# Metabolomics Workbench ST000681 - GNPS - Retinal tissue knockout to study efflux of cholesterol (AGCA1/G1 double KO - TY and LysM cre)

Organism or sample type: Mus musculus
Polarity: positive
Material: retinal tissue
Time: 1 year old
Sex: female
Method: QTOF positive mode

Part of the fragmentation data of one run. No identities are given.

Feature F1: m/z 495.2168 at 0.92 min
{"mzs": [495.2154, 455.1695, 455.2566, 416.2168, 451.1627, 395.1043, 435.1550, 423.1548, 451.2066, 331.1326, 433.1614, 433.2410, 434.1851, 282.1418, 281.1358, 453.8122, 387.1987],
 "intensities": [100, 60, 59, 23, 13, 5, 4, 4, 2, 2, 2, 2, 2, 2, 1, 1, 1]}

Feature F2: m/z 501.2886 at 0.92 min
{"mzs": [495.2138, 455.1678, 455.2563, 501.2947, 416.2176, 451.1649, 59.0635, 435.1593, 437.2041],
 "intensities": [100, 35, 31, 14, 9, 9, 5, 4, 3]}

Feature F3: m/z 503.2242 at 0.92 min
{"mzs": [495.2121, 455.1696, 455.2548, 501.2991, 416.2173, 88.1128, 451.1694, 435.1644, 423.1548, 421.1697, 415.2147, 433.2539, 89.1165, 119.0861, 437.1882, 451.1453, 455.2987],
 "intensities": [100, 37, 31, 23, 9, 9, 5, 3, 3, 3, 3, 2, 2, 2, 2, 2, 2]}

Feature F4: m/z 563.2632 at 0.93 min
{"mzs": [495.2137, 455.2564, 455.1692, 563.2682, 503.3208, 501.2984, 503.2292, 59.0636, 416.2190, 421.1849, 503.2740, 395.1006, 435.1532, 451.1595, 447.1761, 503.1486, 415.2102, 501.3610],
 "intensities": [100, 40, 38, 31, 29, 26, 19, 17, 13, 7, 6, 5, 5, 5, 5, 4, 4, 3]}

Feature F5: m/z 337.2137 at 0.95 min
{"mzs": [337.2157, 59.0628, 299.2593, 299.2179, 133.0644, 299.1615, 281.2479, 263.2373, 187.1110, 187.0000, 159.1167, 299.1357, 253.2491, 267.1948, 249.1855, 279.0983, 157.1026, 245.2235],
 "intensities": [100, 73, 56, 15, 14, 8, 8, 6, 5, 5, 5, 4, 3, 3, 3, 3, 3, 3]}

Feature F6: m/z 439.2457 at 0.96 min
{"mzs": [365.1376, 119.0860, 261.1138, 133.0645],
 "intensities": [100, 19, 7, 3]}

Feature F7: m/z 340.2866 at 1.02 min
{"mzs": [235.1674, 179.1086, 235.1986, 323.2142, 235.1375, 59.0561, 133.0604, 151.0750, 228.0496, 175.1297, 299.1598, 151.0576, 147.0822, 169.1036, 163.0722, 323.2764, 133.0677, 133.0999],
 "intensities": [100, 34, 19, 12, 12, 10, 9, 7, 7, 6, 6, 5, 5, 4, 4, 4, 4, 4]}

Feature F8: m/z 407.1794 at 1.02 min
{"mzs": [407.1804, 235.1705, 340.2722, 179.1068, 340.2900, 340.2402, 133.0600, 351.0865, 323.2376, 129.1010, 403.4914, 340.1186, 340.2122, 323.2201, 305.2446, 157.1105, 235.1992, 132.0881],
 "intensities": [100, 50, 21, 16, 13, 6, 4, 4, 4, 3, 3, 3, 3, 3, 3, 2, 2, 2]}

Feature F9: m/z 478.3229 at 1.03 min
{"mzs": [478.3215, 407.1786, 407.1385, 235.1702, 340.2836, 407.2808, 340.2421, 200.2404, 323.2598, 434.2673, 407.2585, 437.1979, 433.1891, 257.1120, 88.1121, 329.2048, 219.1755, 133.0583],
 "intensities": [100, 43, 20, 10, 8, 5, 3, 3, 2, 2, 2, 1, 1, 1, 1, 1, 1, 1]}

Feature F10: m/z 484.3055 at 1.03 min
{"mzs": [478.3189, 479.2397, 479.3222, 407.1802, 484.3121, 467.3551, 88.1129, 419.1822, 327.1998, 407.1387, 133.0860, 479.1861, 434.2542, 340.2797, 177.1106, 235.1700],
 "intensities": [100, 48, 44, 19, 18, 16, 14, 12, 11, 10, 7, 5, 5, 4, 3, 2]}

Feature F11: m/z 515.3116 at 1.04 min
{"mzs": [515.3115, 59.0628, 484.3821, 478.3246, 467.3560, 479.3216, 479.2398, 484.3064, 327.2023, 419.1851, 407.1805, 457.2867, 407.1438, 479.1860, 119.0858, 133.0869, 484.2057, 101.1089],
 "intensities": [100, 24, 18, 16, 8, 7, 7, 5, 3, 2, 2, 2, 2, 1, 1, 1, 1, 1]}

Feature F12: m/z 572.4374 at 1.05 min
{"mzs": [568.3403, 184.0728, 572.4344, 550.3282, 555.4068, 415.2540],
 "intensities": [100, 46, 23, 5, 3, 3]}

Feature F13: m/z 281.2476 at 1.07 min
{"mzs": [151.0290, 149.0246, 150.0278, 57.0724, 207.0948, 121.0312, 205.0882, 122.0349, 135.0826, 123.0349, 263.2405, 133.0662, 121.1021, 206.0878, 147.1174, 95.0882, 81.0723, 58.0758],
 "intensities": [100, 99, 84, 13, 12, 9, 9, 9, 7, 7, 7, 5, 5, 5, 5, 5, 4, 4]}

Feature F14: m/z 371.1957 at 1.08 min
{"mzs": [59.0633, 351.0995, 335.1259, 318.3004, 321.2422, 351.2421, 256.2620, 335.2215, 351.2090, 157.0992, 185.1359, 335.2584, 313.1449, 319.2233, 351.2883, 119.0877, 145.1003, 318.1237],
 "intensities": [100, 92, 88, 26, 16, 6, 6, 4, 3, 3, 3, 3, 3, 2, 2, 2, 2, 2]}

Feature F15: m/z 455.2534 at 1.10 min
{"mzs": [453.1687, 437.1935, 59.0633, 415.2113, 455.2554, 432.2326, 391.1668],
 "intensities": [100, 34, 17, 15, 14, 3, 2]}

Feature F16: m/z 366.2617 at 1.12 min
{"mzs": [88.1134, 301.1414, 317.1167, 300.2619, 366.2643, 299.2636, 301.0995, 282.2558, 264.2411, 246.2300, 317.2924],
 "intensities": [100, 80, 40, 16, 8, 4, 3, 3, 2, 2, 2]}

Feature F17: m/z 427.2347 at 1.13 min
{"mzs": [301.1416, 149.0240, 59.0620, 317.1118, 427.2355, 391.1812, 300.2654, 366.2659, 391.2846, 119.0867, 282.2516, 391.2562, 366.2260, 317.2086, 219.0598, 391.2354, 317.2904, 279.0977],
 "intensities": [100, 71, 60, 49, 47, 30, 20, 17, 15, 9, 9, 7, 6, 6, 6, 6, 5, 5]}

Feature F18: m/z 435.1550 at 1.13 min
{"mzs": [435.1572, 301.1408, 427.2355, 317.1151, 149.0239, 391.1919, 366.2526, 391.2681, 300.2671, 427.3203, 427.2722, 391.1623, 391.3182, 366.2223, 279.0879, 119.0844, 391.2950, 299.2627],
 "intensities": [100, 26, 25, 14, 10, 9, 8, 5, 5, 5, 3, 3, 3, 3, 2, 2, 2, 2]}

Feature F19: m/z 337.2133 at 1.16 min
{"mzs": [59.0631, 274.2739, 332.3311, 337.2133, 299.2592, 281.2462, 263.2357, 133.0647, 245.2251, 149.0610, 159.1156, 212.2365, 119.0848, 315.2417, 256.2642, 235.2405],
 "intensities": [100, 65, 31, 27, 26, 9, 7, 6, 5, 4, 3, 3, 3, 3, 2, 2]}

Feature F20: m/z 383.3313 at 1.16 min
{"mzs": [383.3308, 274.2739, 301.1407, 337.2164, 332.3306, 299.2565, 133.0648, 231.1017, 354.2801, 281.2523, 159.1196, 354.2524, 249.1123, 309.2233, 187.1121, 354.2293, 235.2386, 135.1157],
 "intensities": [100, 84, 77, 73, 46, 41, 30, 15, 12, 12, 11, 11, 10, 10, 9, 9, 8, 7]}

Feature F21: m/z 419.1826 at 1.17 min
{"mzs": [399.2516, 419.1811, 299.1653, 199.0731, 383.3268, 379.3061, 399.3288, 317.1193, 396.2628, 301.1413, 396.3374, 274.2739, 337.2262, 299.2570, 208.1025, 265.1376],
 "intensities": [100, 56, 28, 18, 12, 9, 6, 6, 5, 4, 4, 3, 3, 3, 2, 2]}

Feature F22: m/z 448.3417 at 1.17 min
{"mzs": [448.3415, 419.1818, 399.2498, 299.1613, 383.3302, 399.2070, 199.0733, 85.0299, 379.3046, 399.3370, 144.1015, 301.1380, 396.3273, 419.3282, 389.2727, 337.2247, 147.1189, 396.2574],
 "intensities": [100, 34, 29, 7, 4, 4, 4, 3, 2, 2, 2, 1, 1, 1, 1, 1, 1, 1]}

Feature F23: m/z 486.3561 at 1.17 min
{"mzs": [448.3423, 419.1825, 399.2502, 486.3560, 88.1136, 299.1616],
 "intensities": [100, 17, 14, 6, 6, 3]}

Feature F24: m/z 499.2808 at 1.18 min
{"mzs": [448.3412, 419.1834, 399.2510, 486.3556, 499.2835, 299.1617, 399.2047, 59.0630],
 "intensities": [100, 16, 15, 11, 5, 5, 3, 3]}

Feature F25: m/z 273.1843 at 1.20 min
{"mzs": [273.1825, 149.0228, 212.2379, 255.1734, 255.2335, 240.1518, 256.2332, 225.1262, 213.2369, 219.2077, 129.0668, 197.1394, 59.0642, 198.1338, 212.1530, 155.0879, 185.0981, 171.1224],
 "intensities": [100, 88, 55, 38, 15, 10, 9, 8, 7, 6, 6, 5, 5, 4, 4, 4, 4, 4]}

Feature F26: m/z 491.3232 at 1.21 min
{"mzs": [491.3236, 397.1990, 472.3435, 415.2126, 184.0731, 488.3599, 471.2773, 488.2989, 455.2409, 471.3329, 263.1283, 207.1010, 359.2082, 135.0819, 281.1385, 335.2752, 488.1367, 488.1652],
 "intensities": [100, 48, 39, 27, 19, 18, 16, 12, 9, 8, 8, 6, 5, 4, 4, 3, 2, 2]}

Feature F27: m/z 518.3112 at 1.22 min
{"mzs": [491.3243, 397.2017, 472.3434, 184.0727, 415.2113, 471.2765, 488.3558, 488.3036, 455.2445, 119.0871, 471.3376, 491.2381, 159.0660, 381.2935, 359.2078, 207.1028, 281.1372, 263.1244],
 "intensities": [100, 32, 21, 20, 16, 12, 9, 6, 6, 4, 4, 4, 3, 3, 3, 3, 2, 2]}

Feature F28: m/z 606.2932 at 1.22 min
{"mzs": [568.3394, 184.0733, 606.2966, 550.3309, 547.2286],
 "intensities": [100, 55, 17, 8, 3]}

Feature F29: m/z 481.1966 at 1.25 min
{"mzs": [449.3452, 481.1993, 449.1819, 243.0168, 449.2877, 357.2613, 432.1838, 417.1551, 291.2552, 357.1826, 447.7459, 357.2426, 165.0338, 213.0068],
 "intensities": [100, 78, 25, 12, 8, 8, 6, 6, 4, 3, 2, 2, 2, 2]}

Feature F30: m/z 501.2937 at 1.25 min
{"mzs": [481.2001, 449.3486, 59.0631, 501.2948, 449.1900, 357.2598, 449.2950, 432.1826, 243.0174, 291.2563, 417.1496, 357.1870, 464.2272, 231.1014, 481.2728, 243.0321, 481.2952, 481.3354],
 "intensities": [100, 71, 69, 62, 23, 9, 8, 5, 4, 4, 3, 3, 3, 2, 2, 2, 2, 2]}
